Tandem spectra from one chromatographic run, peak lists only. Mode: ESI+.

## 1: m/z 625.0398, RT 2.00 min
	477.991 Th / 5
	540.006 Th / 15
	558.016 Th / 5
	622.029 Th / 100
	623.032 Th / 20

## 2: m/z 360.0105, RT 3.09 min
	86.095 Th / 6
	128.071 Th / 100
	144.103 Th / 7
	156.065 Th / 18
	169.069 Th / 5
	174.076 Th / 26
	201.122 Th / 12
	302.203 Th / 6
	342.228 Th / 10
	344.178 Th / 6

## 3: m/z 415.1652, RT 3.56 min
	171.035 Th / 6
	209.049 Th / 25
	227.058 Th / 70
	228.059 Th / 10
	245.070 Th / 100
	246.076 Th / 10
	263.080 Th / 73
	264.081 Th / 11
	415.169 Th / 8

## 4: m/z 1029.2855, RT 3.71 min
	369.066 Th / 37
	370.067 Th / 6
	375.079 Th / 9
	387.076 Th / 100
	388.079 Th / 24
	699.175 Th / 90
	700.178 Th / 34
	701.175 Th / 8

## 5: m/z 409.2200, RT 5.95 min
	123.042 Th / 6
	155.010 Th / 5
	175.032 Th / 6
	209.082 Th / 5
	223.091 Th / 5
	238.252 Th / 100
	239.254 Th / 13
	256.263 Th / 18
	257.274 Th / 5
	392.260 Th / 7

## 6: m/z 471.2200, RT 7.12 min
	115.073 Th / 29
	123.042 Th / 43
	137.058 Th / 47
	175.149 Th / 37
	179.072 Th / 31
	179.107 Th / 34
	181.084 Th / 37
	197.079 Th / 32
	207.099 Th / 30
	209.079 Th / 100
	237.089 Th / 29
	237.112 Th / 39
	251.124 Th / 33
	255.125 Th / 27
	283.111 Th / 35
	297.132 Th / 35
	379.204 Th / 27
	471.225 Th / 29

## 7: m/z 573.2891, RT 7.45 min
	101.058 Th / 35
	123.041 Th / 100
	125.021 Th / 33
	137.058 Th / 89
	165.050 Th / 34
	179.099 Th / 31
	181.085 Th / 92
	181.120 Th / 25
	183.061 Th / 72
	193.084 Th / 40
	195.097 Th / 54
	197.075 Th / 34
	209.076 Th / 36
	223.095 Th / 58
	235.127 Th / 31
	237.109 Th / 30
	239.122 Th / 34
	251.127 Th / 41
	253.104 Th / 58
	255.120 Th / 94
	267.115 Th / 53
	283.116 Th / 30
	295.149 Th / 36
	309.173 Th / 37
	311.145 Th / 61
	313.164 Th / 29
	319.155 Th / 25
	325.163 Th / 49
	329.162 Th / 28
	571.278 Th / 30
	573.286 Th / 30

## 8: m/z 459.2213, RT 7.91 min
	107.085 Th / 4
	123.040 Th / 14
	123.081 Th / 7
	137.058 Th / 9
	165.051 Th / 8
	181.086 Th / 5
	183.059 Th / 5
	197.080 Th / 13
	221.113 Th / 4
	237.111 Th / 8
	255.117 Th / 11
	269.136 Th / 12
	329.154 Th / 6
	403.319 Th / 6
	457.295 Th / 5
	457.348 Th / 100

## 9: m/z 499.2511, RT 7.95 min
	109.102 Th / 13
	123.040 Th / 37
	123.077 Th / 17
	127.074 Th / 15
	163.075 Th / 21
	165.051 Th / 13
	165.086 Th / 18
	167.067 Th / 16
	179.068 Th / 14
	179.105 Th / 26
	181.083 Th / 31
	193.085 Th / 30
	195.101 Th / 23
	197.080 Th / 34
	221.111 Th / 13
	235.133 Th / 17
	237.110 Th / 47
	239.087 Th / 21
	250.118 Th / 17
	251.124 Th / 26
	253.105 Th / 18
	255.120 Th / 16
	267.116 Th / 14
	293.174 Th / 23
	295.150 Th / 24
	309.166 Th / 15
	310.171 Th / 17
	323.145 Th / 30
	325.157 Th / 17
	327.163 Th / 13
	353.187 Th / 19
	441.217 Th / 27
	442.218 Th / 13
	496.269 Th / 30
	497.231 Th / 23
	497.274 Th / 100

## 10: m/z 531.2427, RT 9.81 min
	121.062 Th / 13
	123.042 Th / 83
	123.079 Th / 12
	137.057 Th / 39
	139.071 Th / 12
	177.089 Th / 11
	179.069 Th / 41
	181.082 Th / 34
	193.082 Th / 14
	194.085 Th / 11
	195.099 Th / 38
	197.079 Th / 28
	209.077 Th / 22
	211.097 Th / 21
	213.110 Th / 12
	223.094 Th / 17
	237.109 Th / 21
	251.128 Th / 15
	255.119 Th / 57
	265.109 Th / 11
	267.120 Th / 20
	269.134 Th / 10
	271.115 Th / 19
	281.138 Th / 11
	283.113 Th / 18
	295.151 Th / 15
	307.155 Th / 11
	325.161 Th / 11
	329.162 Th / 13
	341.159 Th / 12
	343.178 Th / 12
	528.443 Th / 16
	529.268 Th / 18
	529.346 Th / 15
	529.390 Th / 11
	529.458 Th / 100

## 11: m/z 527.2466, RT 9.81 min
	121.064 Th / 19
	123.042 Th / 100
	137.056 Th / 38
	139.073 Th / 18
	151.074 Th / 16
	163.072 Th / 16
	165.089 Th / 15
	177.087 Th / 22
	181.084 Th / 64
	183.062 Th / 15
	193.084 Th / 26
	195.101 Th / 33
	197.077 Th / 34
	207.099 Th / 18
	209.077 Th / 62
	211.092 Th / 31
	221.113 Th / 33
	223.092 Th / 26
	225.074 Th / 17
	235.129 Th / 24
	237.111 Th / 46
	239.126 Th / 16
	251.088 Th / 15
	251.124 Th / 18
	255.120 Th / 21
	265.107 Th / 17
	267.120 Th / 30
	281.134 Th / 20
	293.136 Th / 20
	293.174 Th / 22
	309.167 Th / 17
	311.149 Th / 16
	325.163 Th / 21
	341.155 Th / 21
	353.191 Th / 16
	525.293 Th / 32

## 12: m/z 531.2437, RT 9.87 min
	121.063 Th / 11
	123.042 Th / 48
	123.082 Th / 10
	137.058 Th / 36
	153.054 Th / 7
	165.051 Th / 13
	179.069 Th / 8
	179.104 Th / 8
	181.084 Th / 26
	183.063 Th / 8
	193.082 Th / 16
	195.099 Th / 28
	197.079 Th / 35
	207.099 Th / 11
	209.077 Th / 20
	210.086 Th / 8
	211.095 Th / 17
	221.114 Th / 8
	235.135 Th / 8
	237.108 Th / 21
	239.088 Th / 8
	239.123 Th / 7
	251.125 Th / 14
	255.121 Th / 29
	267.118 Th / 19
	269.136 Th / 16
	271.116 Th / 9
	283.114 Th / 11
	295.152 Th / 8
	309.131 Th / 9
	329.159 Th / 10
	341.158 Th / 9
	399.197 Th / 7
	473.327 Th / 7
	529.266 Th / 11
	529.459 Th / 100

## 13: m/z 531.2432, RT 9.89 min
	123.041 Th / 69
	123.080 Th / 8
	137.059 Th / 32
	139.073 Th / 8
	165.053 Th / 18
	179.070 Th / 14
	179.103 Th / 11
	181.083 Th / 36
	183.062 Th / 15
	193.080 Th / 8
	195.096 Th / 9
	196.105 Th / 7
	197.078 Th / 28
	209.077 Th / 18
	211.092 Th / 17
	225.073 Th / 7
	235.132 Th / 10
	237.112 Th / 24
	239.087 Th / 9
	251.085 Th / 11
	251.125 Th / 14
	253.103 Th / 11
	253.139 Th / 11
	255.121 Th / 33
	267.119 Th / 14
	269.137 Th / 11
	271.116 Th / 10
	297.128 Th / 8
	309.168 Th / 9
	311.149 Th / 10
	325.159 Th / 9
	329.155 Th / 15
	339.179 Th / 7
	399.199 Th / 8
	529.270 Th / 16
	529.456 Th / 100

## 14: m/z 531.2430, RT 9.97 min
	121.063 Th / 28
	123.040 Th / 97
	123.079 Th / 13
	137.058 Th / 48
	139.075 Th / 14
	163.077 Th / 14
	179.066 Th / 23
	179.105 Th / 23
	181.082 Th / 61
	193.082 Th / 26
	195.101 Th / 17
	197.077 Th / 36
	209.080 Th / 19
	211.093 Th / 28
	221.114 Th / 16
	223.090 Th / 17
	237.112 Th / 19
	239.128 Th / 12
	251.126 Th / 12
	253.106 Th / 30
	253.143 Th / 17
	255.120 Th / 76
	265.142 Th / 13
	267.121 Th / 32
	271.115 Th / 13
	281.136 Th / 14
	283.115 Th / 18
	311.144 Th / 14
	325.163 Th / 19
	329.156 Th / 14
	341.156 Th / 19
	367.178 Th / 13
	403.198 Th / 12
	529.256 Th / 20
	529.358 Th / 14
	529.460 Th / 100

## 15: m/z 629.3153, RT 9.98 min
	121.062 Th / 20
	123.041 Th / 100
	137.058 Th / 39
	179.068 Th / 22
	181.083 Th / 66
	183.061 Th / 27
	191.066 Th / 16
	193.083 Th / 35
	195.099 Th / 47
	197.077 Th / 63
	209.078 Th / 38
	211.094 Th / 24
	221.115 Th / 18
	223.095 Th / 22
	235.133 Th / 17
	237.109 Th / 40
	253.103 Th / 20
	253.142 Th / 19
	255.120 Th / 66
	269.136 Th / 30
	281.139 Th / 17
	283.114 Th / 19
	293.173 Th / 21
	295.152 Th / 33
	309.130 Th / 22
	311.146 Th / 34
	311.183 Th / 16
	313.162 Th / 21
	323.147 Th / 23
	325.164 Th / 39
	329.156 Th / 59
	339.145 Th / 18
	341.156 Th / 34
	369.184 Th / 21
	385.186 Th / 16
	627.329 Th / 27

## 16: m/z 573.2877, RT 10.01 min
	121.061 Th / 20
	123.042 Th / 100
	137.058 Th / 31
	163.074 Th / 19
	179.067 Th / 25
	179.104 Th / 30
	181.083 Th / 72
	183.064 Th / 34
	193.084 Th / 37
	195.098 Th / 48
	197.078 Th / 52
	209.078 Th / 29
	211.094 Th / 25
	223.092 Th / 30
	235.131 Th / 17
	237.109 Th / 52
	238.113 Th / 13
	239.122 Th / 26
	251.126 Th / 30
	253.105 Th / 18
	253.141 Th / 18
	255.119 Th / 63
	267.121 Th / 18
	269.136 Th / 40
	295.153 Th / 41
	297.126 Th / 18
	307.153 Th / 17
	311.145 Th / 31
	313.159 Th / 23
	325.169 Th / 22
	329.160 Th / 42
	369.188 Th / 13
	385.186 Th / 17
	571.287 Th / 26
	571.467 Th / 20
	573.290 Th / 37

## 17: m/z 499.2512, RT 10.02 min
	121.062 Th / 27
	123.042 Th / 100
	124.048 Th / 14
	137.058 Th / 26
	139.073 Th / 14
	163.073 Th / 13
	165.089 Th / 13
	177.089 Th / 21
	179.068 Th / 31
	179.105 Th / 18
	181.083 Th / 63
	183.063 Th / 23
	193.083 Th / 21
	195.099 Th / 49
	197.077 Th / 22
	209.079 Th / 27
	221.112 Th / 15
	223.093 Th / 39
	235.130 Th / 29
	237.110 Th / 82
	251.085 Th / 14
	251.126 Th / 26
	253.142 Th / 16
	255.121 Th / 41
	267.117 Th / 22
	293.137 Th / 17
	293.174 Th / 14
	295.152 Th / 45
	309.128 Th / 20
	309.167 Th / 18
	311.148 Th / 21
	351.174 Th / 13
	369.186 Th / 12
	497.236 Th / 16
	497.271 Th / 19
	499.252 Th / 20

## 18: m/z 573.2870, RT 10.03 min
	123.042 Th / 100
	137.057 Th / 50
	138.063 Th / 13
	153.055 Th / 16
	165.051 Th / 19
	179.069 Th / 35
	179.103 Th / 20
	181.084 Th / 70
	183.063 Th / 27
	193.082 Th / 30
	195.097 Th / 33
	197.078 Th / 62
	209.080 Th / 41
	211.093 Th / 27
	221.110 Th / 16
	223.092 Th / 21
	235.129 Th / 15
	237.110 Th / 63
	239.089 Th / 14
	239.127 Th / 18
	249.109 Th / 17
	251.123 Th / 25
	255.120 Th / 59
	265.103 Th / 19
	267.120 Th / 28
	293.134 Th / 15
	295.150 Th / 17
	297.128 Th / 13
	311.145 Th / 21
	313.165 Th / 17
	329.160 Th / 39
	383.203 Th / 19
	571.270 Th / 20
	571.304 Th / 21
	571.409 Th / 13
	571.466 Th / 23

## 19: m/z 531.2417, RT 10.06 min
	95.085 Th / 12
	121.061 Th / 12
	123.041 Th / 100
	123.080 Th / 13
	137.058 Th / 57
	139.073 Th / 13
	153.051 Th / 15
	179.068 Th / 17
	179.103 Th / 14
	181.084 Th / 48
	183.063 Th / 15
	193.083 Th / 34
	195.099 Th / 50
	197.078 Th / 53
	209.078 Th / 33
	211.093 Th / 47
	223.098 Th / 13
	225.074 Th / 12
	235.131 Th / 16
	237.108 Th / 20
	238.112 Th / 12
	251.123 Th / 31
	253.105 Th / 18
	253.141 Th / 26
	255.119 Th / 69
	267.118 Th / 31
	269.134 Th / 13
	271.116 Th / 21
	283.115 Th / 17
	307.154 Th / 13
	311.145 Th / 12
	313.160 Th / 12
	323.148 Th / 12
	329.161 Th / 14
	529.269 Th / 18
	529.457 Th / 51

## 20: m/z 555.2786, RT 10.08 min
	121.064 Th / 16
	123.042 Th / 100
	137.056 Th / 47
	163.072 Th / 15
	179.069 Th / 29
	179.103 Th / 17
	181.083 Th / 71
	183.061 Th / 21
	191.067 Th / 29
	193.082 Th / 34
	195.098 Th / 41
	197.078 Th / 33
	209.079 Th / 43
	223.094 Th / 28
	237.111 Th / 51
	239.127 Th / 17
	251.126 Th / 19
	253.104 Th / 18
	253.139 Th / 19
	255.120 Th / 28
	269.137 Th / 25
	277.142 Th / 19
	279.118 Th / 15
	293.136 Th / 17
	295.151 Th / 34
	307.156 Th / 19
	309.167 Th / 22
	311.150 Th / 25
	313.162 Th / 17
	325.162 Th / 17
	351.177 Th / 21
	365.194 Th / 17
	367.205 Th / 18
	552.633 Th / 21
	553.282 Th / 29
	555.277 Th / 28

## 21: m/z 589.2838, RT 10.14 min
	123.042 Th / 100
	123.079 Th / 12
	125.022 Th / 12
	137.057 Th / 53
	139.072 Th / 13
	179.069 Th / 15
	181.085 Th / 64
	183.060 Th / 17
	193.084 Th / 19
	195.066 Th / 13
	195.099 Th / 43
	197.079 Th / 49
	209.078 Th / 32
	211.094 Th / 30
	235.126 Th / 13
	237.109 Th / 25
	239.126 Th / 17
	253.103 Th / 13
	255.120 Th / 49
	267.120 Th / 16
	269.135 Th / 25
	285.128 Th / 15
	295.151 Th / 16
	309.164 Th / 13
	311.150 Th / 18
	313.163 Th / 25
	329.157 Th / 49
	341.158 Th / 19
	385.176 Th / 12
	399.200 Th / 14
	403.195 Th / 15
	586.488 Th / 13
	587.304 Th / 16
	587.395 Th / 18
	587.478 Th / 32
	587.545 Th / 23

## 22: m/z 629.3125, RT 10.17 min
	123.042 Th / 100
	137.057 Th / 74
	138.065 Th / 22
	179.066 Th / 22
	181.084 Th / 73
	183.062 Th / 36
	193.085 Th / 20
	195.100 Th / 49
	197.077 Th / 50
	209.081 Th / 40
	211.091 Th / 23
	221.113 Th / 19
	223.094 Th / 24
	237.110 Th / 39
	251.127 Th / 26
	253.104 Th / 34
	253.140 Th / 18
	255.116 Th / 39
	267.121 Th / 17
	269.136 Th / 25
	293.131 Th / 18
	295.151 Th / 50
	309.134 Th / 19
	309.171 Th / 18
	311.144 Th / 29
	313.165 Th / 24
	323.146 Th / 38
	325.167 Th / 22
	327.138 Th / 19
	327.174 Th / 18
	329.156 Th / 64
	341.159 Th / 38
	369.188 Th / 36
	571.501 Th / 20
	627.291 Th / 33
	627.527 Th / 29

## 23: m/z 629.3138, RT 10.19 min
	123.042 Th / 100
	137.058 Th / 47
	165.052 Th / 22
	179.106 Th / 18
	181.082 Th / 53
	183.061 Th / 19
	193.082 Th / 29
	195.098 Th / 58
	197.076 Th / 50
	209.080 Th / 47
	211.094 Th / 26
	223.096 Th / 18
	237.108 Th / 33
	239.089 Th / 22
	251.124 Th / 24
	253.106 Th / 20
	253.144 Th / 22
	255.119 Th / 31
	267.121 Th / 24
	277.140 Th / 19
	295.151 Th / 44
	309.169 Th / 25
	311.147 Th / 24
	313.162 Th / 30
	323.148 Th / 25
	325.161 Th / 21
	327.141 Th / 20
	329.158 Th / 83
	341.157 Th / 37
	367.174 Th / 20
	369.189 Th / 18
	385.181 Th / 21
	627.320 Th / 26
	627.488 Th / 19
	627.529 Th / 44
	629.306 Th / 21

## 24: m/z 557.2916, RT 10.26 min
	121.062 Th / 16
	123.041 Th / 100
	137.057 Th / 40
	163.073 Th / 13
	179.067 Th / 19
	179.105 Th / 20
	181.083 Th / 54
	183.063 Th / 13
	193.082 Th / 18
	195.100 Th / 40
	197.078 Th / 54
	209.079 Th / 28
	211.094 Th / 14
	221.112 Th / 21
	223.094 Th / 24
	235.130 Th / 15
	237.109 Th / 50
	239.091 Th / 14
	239.122 Th / 17
	251.125 Th / 31
	253.107 Th / 20
	253.143 Th / 22
	255.117 Th / 25
	267.118 Th / 15
	293.138 Th / 18
	293.174 Th / 14
	295.119 Th / 15
	295.149 Th / 25
	307.149 Th / 15
	311.149 Th / 25
	313.159 Th / 17
	325.161 Th / 14
	353.191 Th / 17
	425.211 Th / 13
	555.279 Th / 24
	557.289 Th / 22

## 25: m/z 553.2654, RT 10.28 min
	121.063 Th / 12
	123.042 Th / 41
	137.057 Th / 28
	177.090 Th / 11
	179.066 Th / 20
	181.084 Th / 25
	193.083 Th / 23
	195.098 Th / 23
	197.078 Th / 16
	209.078 Th / 20
	211.092 Th / 11
	221.114 Th / 11
	223.096 Th / 15
	235.132 Th / 21
	237.109 Th / 38
	249.111 Th / 12
	251.128 Th / 16
	255.120 Th / 17
	267.120 Th / 12
	277.138 Th / 10
	279.120 Th / 12
	283.115 Th / 14
	293.134 Th / 18
	293.172 Th / 15
	295.153 Th / 22
	307.151 Th / 14
	309.129 Th / 11
	309.164 Th / 16
	311.144 Th / 12
	323.149 Th / 15
	329.160 Th / 10
	335.182 Th / 14
	550.630 Th / 100
	551.272 Th / 18
	551.355 Th / 13
	551.631 Th / 42

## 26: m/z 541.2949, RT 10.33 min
	123.042 Th / 100
	124.045 Th / 14
	137.056 Th / 29
	151.073 Th / 17
	163.072 Th / 14
	179.067 Th / 18
	179.104 Th / 25
	181.083 Th / 47
	182.087 Th / 15
	193.086 Th / 35
	195.099 Th / 42
	197.079 Th / 35
	209.079 Th / 44
	211.093 Th / 17
	221.114 Th / 18
	223.094 Th / 22
	235.131 Th / 28
	237.109 Th / 40
	251.125 Th / 40
	253.103 Th / 20
	253.140 Th / 15
	255.121 Th / 17
	265.105 Th / 14
	277.144 Th / 20
	279.123 Th / 17
	279.159 Th / 19
	281.136 Th / 14
	283.115 Th / 26
	293.135 Th / 15
	293.171 Th / 14
	295.152 Th / 37
	335.184 Th / 14
	351.179 Th / 17
	351.215 Th / 14
	539.281 Th / 30
	541.300 Th / 37

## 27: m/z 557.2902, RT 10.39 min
	121.063 Th / 15
	123.042 Th / 100
	137.056 Th / 55
	139.070 Th / 18
	163.074 Th / 24
	177.089 Th / 17
	179.067 Th / 29
	179.102 Th / 28
	181.083 Th / 92
	183.062 Th / 31
	193.084 Th / 27
	195.099 Th / 63
	197.078 Th / 44
	209.078 Th / 34
	211.096 Th / 17
	221.115 Th / 16
	223.095 Th / 30
	235.130 Th / 29
	237.111 Th / 52
	239.123 Th / 30
	251.129 Th / 26
	253.104 Th / 43
	253.144 Th / 25
	255.119 Th / 32
	267.120 Th / 16
	277.140 Th / 15
	293.172 Th / 15
	295.116 Th / 16
	295.152 Th / 45
	309.172 Th / 19
	311.147 Th / 38
	313.161 Th / 33
	329.155 Th / 22
	351.181 Th / 22
	555.278 Th / 23
	557.288 Th / 33

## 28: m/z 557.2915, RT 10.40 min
	123.041 Th / 100
	123.078 Th / 14
	137.056 Th / 43
	177.086 Th / 18
	179.066 Th / 30
	179.104 Th / 18
	181.083 Th / 100
	183.064 Th / 27
	193.083 Th / 30
	195.100 Th / 55
	197.078 Th / 39
	209.079 Th / 37
	211.094 Th / 26
	221.113 Th / 18
	223.092 Th / 41
	235.133 Th / 26
	237.110 Th / 65
	239.124 Th / 25
	251.126 Th / 26
	253.106 Th / 24
	253.142 Th / 16
	255.120 Th / 29
	265.105 Th / 16
	269.135 Th / 14
	277.142 Th / 16
	295.153 Th / 42
	309.166 Th / 21
	311.144 Th / 38
	313.163 Th / 30
	325.161 Th / 16
	329.158 Th / 28
	351.179 Th / 15
	353.192 Th / 18
	367.207 Th / 16
	425.215 Th / 14
	555.313 Th / 18

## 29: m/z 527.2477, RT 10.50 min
	121.062 Th / 17
	123.041 Th / 100
	125.021 Th / 13
	137.058 Th / 34
	153.053 Th / 14
	163.073 Th / 18
	165.052 Th / 14
	179.067 Th / 19
	179.104 Th / 28
	181.085 Th / 42
	193.084 Th / 30
	195.100 Th / 34
	197.078 Th / 47
	207.098 Th / 16
	209.078 Th / 60
	211.093 Th / 16
	223.091 Th / 20
	235.129 Th / 22
	237.108 Th / 30
	237.145 Th / 12
	239.126 Th / 12
	251.125 Th / 23
	253.105 Th / 21
	255.121 Th / 24
	267.121 Th / 39
	277.140 Th / 13
	281.135 Th / 15
	283.114 Th / 19
	293.134 Th / 13
	293.172 Th / 15
	295.150 Th / 28
	311.146 Th / 21
	339.179 Th / 14
	353.193 Th / 12
	525.302 Th / 27
	527.244 Th / 14

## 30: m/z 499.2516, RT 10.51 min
	121.062 Th / 29
	123.042 Th / 100
	137.057 Th / 44
	138.063 Th / 16
	164.079 Th / 16
	165.052 Th / 28
	177.089 Th / 27
	179.070 Th / 33
	179.103 Th / 25
	181.084 Th / 97
	183.063 Th / 25
	193.084 Th / 29
	195.101 Th / 42
	197.077 Th / 43
	209.079 Th / 28
	221.116 Th / 25
	223.094 Th / 48
	235.129 Th / 28
	237.110 Th / 56
	239.088 Th / 16
	251.128 Th / 32
	253.103 Th / 16
	253.145 Th / 16
	255.120 Th / 34
	267.120 Th / 18
	269.134 Th / 18
	279.157 Th / 16
	293.171 Th / 16
	295.153 Th / 37
	309.165 Th / 22
	311.145 Th / 17
	351.178 Th / 16
	369.185 Th / 25
	497.235 Th / 17
	497.277 Th / 21
	499.253 Th / 27

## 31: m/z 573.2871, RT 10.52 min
	121.063 Th / 25
	123.042 Th / 100
	137.057 Th / 62
	163.072 Th / 17
	165.052 Th / 21
	179.068 Th / 53
	181.084 Th / 66
	183.061 Th / 25
	193.082 Th / 33
	195.100 Th / 52
	197.078 Th / 60
	209.079 Th / 25
	211.095 Th / 21
	221.114 Th / 21
	223.094 Th / 26
	235.132 Th / 23
	237.109 Th / 73
	239.091 Th / 17
	239.126 Th / 19
	251.125 Th / 25
	253.146 Th / 20
	255.121 Th / 75
	267.121 Th / 32
	269.135 Th / 32
	283.115 Th / 18
	295.150 Th / 41
	309.165 Th / 29
	311.145 Th / 36
	311.182 Th / 17
	313.161 Th / 19
	323.149 Th / 22
	329.157 Th / 48
	369.189 Th / 18
	571.275 Th / 22
	571.312 Th / 28
	571.506 Th / 70

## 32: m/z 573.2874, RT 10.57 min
	121.064 Th / 15
	123.041 Th / 100
	123.079 Th / 13
	137.057 Th / 48
	177.089 Th / 17
	179.067 Th / 15
	181.084 Th / 56
	183.062 Th / 18
	193.083 Th / 24
	195.098 Th / 44
	197.079 Th / 54
	209.078 Th / 22
	211.094 Th / 25
	221.112 Th / 14
	223.094 Th / 22
	235.130 Th / 21
	237.112 Th / 46
	239.124 Th / 15
	251.125 Th / 17
	253.105 Th / 18
	253.141 Th / 17
	255.121 Th / 43
	267.121 Th / 15
	269.136 Th / 23
	279.118 Th / 14
	283.113 Th / 17
	295.115 Th / 13
	295.152 Th / 29
	297.136 Th / 17
	311.149 Th / 28
	325.161 Th / 16
	329.154 Th / 57
	369.186 Th / 13
	571.303 Th / 20
	571.507 Th / 41
	573.288 Th / 22

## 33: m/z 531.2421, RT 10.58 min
	123.042 Th / 100
	137.057 Th / 49
	163.073 Th / 12
	165.054 Th / 14
	179.068 Th / 28
	179.105 Th / 19
	181.082 Th / 49
	183.062 Th / 32
	193.083 Th / 29
	195.099 Th / 41
	197.078 Th / 49
	207.097 Th / 16
	209.077 Th / 45
	210.083 Th / 12
	211.095 Th / 44
	223.093 Th / 22
	235.133 Th / 12
	237.111 Th / 30
	239.088 Th / 16
	251.126 Th / 22
	253.107 Th / 17
	253.140 Th / 14
	255.119 Th / 50
	267.119 Th / 24
	269.136 Th / 19
	293.136 Th / 12
	295.153 Th / 12
	311.147 Th / 25
	325.159 Th / 17
	329.152 Th / 14
	339.179 Th / 17
	473.398 Th / 13
	529.263 Th / 17
	529.354 Th / 14
	529.422 Th / 21
	529.457 Th / 20

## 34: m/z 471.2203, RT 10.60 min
	121.061 Th / 15
	123.042 Th / 100
	137.059 Th / 18
	163.074 Th / 13
	179.069 Th / 22
	179.105 Th / 17
	181.082 Th / 59
	183.063 Th / 11
	193.084 Th / 24
	195.099 Th / 42
	197.078 Th / 32
	207.099 Th / 22
	209.078 Th / 51
	211.093 Th / 14
	221.114 Th / 18
	223.094 Th / 38
	224.097 Th / 11
	225.073 Th / 11
	235.129 Th / 15
	237.108 Th / 54
	239.089 Th / 15
	251.089 Th / 15
	251.123 Th / 19
	253.143 Th / 13
	255.121 Th / 30
	265.106 Th / 26
	267.122 Th / 24
	281.134 Th / 32
	295.152 Th / 16
	309.132 Th / 12
	313.164 Th / 11
	339.141 Th / 14
	341.159 Th / 18
	469.242 Th / 20
	469.307 Th / 18
	471.214 Th / 14

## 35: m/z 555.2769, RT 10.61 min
	121.062 Th / 28
	123.041 Th / 100
	137.058 Th / 44
	163.075 Th / 24
	165.050 Th / 21
	177.089 Th / 17
	179.068 Th / 29
	181.084 Th / 55
	193.085 Th / 30
	195.099 Th / 53
	197.077 Th / 36
	209.078 Th / 37
	211.094 Th / 19
	221.117 Th / 26
	223.094 Th / 24
	235.131 Th / 31
	237.108 Th / 52
	239.088 Th / 24
	251.086 Th / 29
	251.124 Th / 26
	253.103 Th / 25
	253.140 Th / 26
	255.121 Th / 40
	265.104 Th / 16
	267.121 Th / 24
	271.113 Th / 17
	279.118 Th / 22
	293.138 Th / 19
	295.115 Th / 23
	295.151 Th / 33
	309.167 Th / 23
	311.145 Th / 19
	325.163 Th / 22
	552.639 Th / 24
	553.299 Th / 31
	555.276 Th / 27

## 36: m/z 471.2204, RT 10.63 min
	121.062 Th / 23
	123.041 Th / 86
	123.080 Th / 12
	137.058 Th / 36
	139.072 Th / 12
	165.052 Th / 16
	177.087 Th / 19
	179.069 Th / 16
	179.103 Th / 20
	181.083 Th / 53
	183.061 Th / 19
	193.082 Th / 33
	195.099 Th / 24
	196.104 Th / 15
	197.078 Th / 37
	207.097 Th / 18
	209.080 Th / 100
	211.091 Th / 17
	223.097 Th / 37
	237.110 Th / 43
	237.147 Th / 12
	251.091 Th / 15
	251.125 Th / 20
	253.109 Th / 19
	255.119 Th / 27
	265.106 Th / 16
	267.121 Th / 33
	281.137 Th / 23
	283.111 Th / 21
	295.151 Th / 18
	297.132 Th / 13
	311.147 Th / 16
	341.159 Th / 14
	469.232 Th / 15
	469.278 Th / 17
	471.226 Th / 19

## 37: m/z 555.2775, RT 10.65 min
	121.062 Th / 20
	123.042 Th / 100
	137.058 Th / 58
	163.073 Th / 25
	177.087 Th / 19
	179.068 Th / 34
	181.083 Th / 82
	183.063 Th / 37
	193.083 Th / 41
	195.098 Th / 56
	197.077 Th / 52
	209.079 Th / 43
	221.115 Th / 36
	223.093 Th / 38
	235.133 Th / 26
	237.111 Th / 56
	239.087 Th / 19
	249.107 Th / 24
	251.123 Th / 37
	253.142 Th / 22
	255.120 Th / 43
	267.121 Th / 36
	279.120 Th / 25
	281.134 Th / 17
	283.115 Th / 18
	293.134 Th / 30
	293.172 Th / 27
	295.149 Th / 50
	297.132 Th / 18
	309.128 Th / 24
	309.166 Th / 21
	311.147 Th / 29
	313.160 Th / 22
	325.162 Th / 19
	553.292 Th / 35
	555.282 Th / 32

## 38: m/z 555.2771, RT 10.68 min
	123.041 Th / 100
	137.057 Th / 35
	163.073 Th / 21
	177.088 Th / 21
	179.068 Th / 24
	181.084 Th / 71
	193.084 Th / 39
	195.099 Th / 66
	197.077 Th / 59
	209.079 Th / 26
	211.091 Th / 17
	221.115 Th / 29
	223.093 Th / 38
	235.094 Th / 23
	235.130 Th / 36
	237.109 Th / 75
	239.124 Th / 23
	251.092 Th / 17
	251.126 Th / 34
	253.103 Th / 20
	253.141 Th / 21
	255.120 Th / 31
	267.120 Th / 35
	279.121 Th / 15
	293.135 Th / 17
	293.174 Th / 17
	295.151 Th / 44
	307.153 Th / 17
	307.189 Th / 15
	309.133 Th / 18
	309.167 Th / 19
	311.147 Th / 35
	313.158 Th / 16
	369.185 Th / 25
	552.636 Th / 19
	553.286 Th / 31

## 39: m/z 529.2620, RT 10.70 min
	123.042 Th / 100
	137.057 Th / 41
	163.076 Th / 15
	177.087 Th / 12
	179.067 Th / 21
	181.083 Th / 48
	183.063 Th / 13
	193.085 Th / 34
	195.062 Th / 11
	195.101 Th / 33
	197.078 Th / 55
	207.101 Th / 16
	209.078 Th / 35
	211.092 Th / 25
	223.095 Th / 17
	225.076 Th / 11
	235.132 Th / 12
	237.110 Th / 33
	239.125 Th / 15
	251.091 Th / 13
	251.125 Th / 19
	253.106 Th / 23
	255.122 Th / 56
	265.107 Th / 11
	267.121 Th / 24
	281.136 Th / 16
	283.117 Th / 11
	285.127 Th / 11
	295.153 Th / 21
	307.153 Th / 12
	311.146 Th / 17
	325.158 Th / 13
	339.172 Th / 11
	341.155 Th / 16
	527.280 Th / 18
	529.261 Th / 24

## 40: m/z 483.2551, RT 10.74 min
	123.041 Th / 99
	137.057 Th / 39
	138.063 Th / 15
	139.074 Th / 18
	163.073 Th / 19
	165.053 Th / 22
	177.089 Th / 42
	179.069 Th / 46
	181.084 Th / 56
	183.064 Th / 19
	193.083 Th / 48
	195.099 Th / 46
	197.078 Th / 39
	205.084 Th / 14
	209.078 Th / 57
	221.114 Th / 23
	223.095 Th / 38
	235.130 Th / 46
	237.112 Th / 100
	238.113 Th / 14
	251.088 Th / 16
	251.126 Th / 37
	253.105 Th / 20
	253.141 Th / 31
	255.120 Th / 28
	267.125 Th / 18
	277.141 Th / 25
	293.136 Th / 17
	295.151 Th / 58
	297.130 Th / 15
	309.131 Th / 15
	351.179 Th / 44
	353.194 Th / 33
	481.246 Th / 35
	481.270 Th / 33
	483.258 Th / 44

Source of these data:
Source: Ceratotherium simum simum
Mass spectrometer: maXis
Study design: Untargeted LC-MS/MS metabolomics of rhinoceros fecal extracts from a zoo, collected across many animals and time points. The design includes blanks, pooled QC, spiked QC and standard mixes.
Preparation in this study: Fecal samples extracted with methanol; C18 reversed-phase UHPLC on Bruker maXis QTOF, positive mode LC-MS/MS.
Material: feces
Extract: methanol
Method: C18 UHPLC, Bruker maXis QTOF, positive mode
Data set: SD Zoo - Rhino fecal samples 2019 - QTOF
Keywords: rhino, transition, fecal metabolome
Accession: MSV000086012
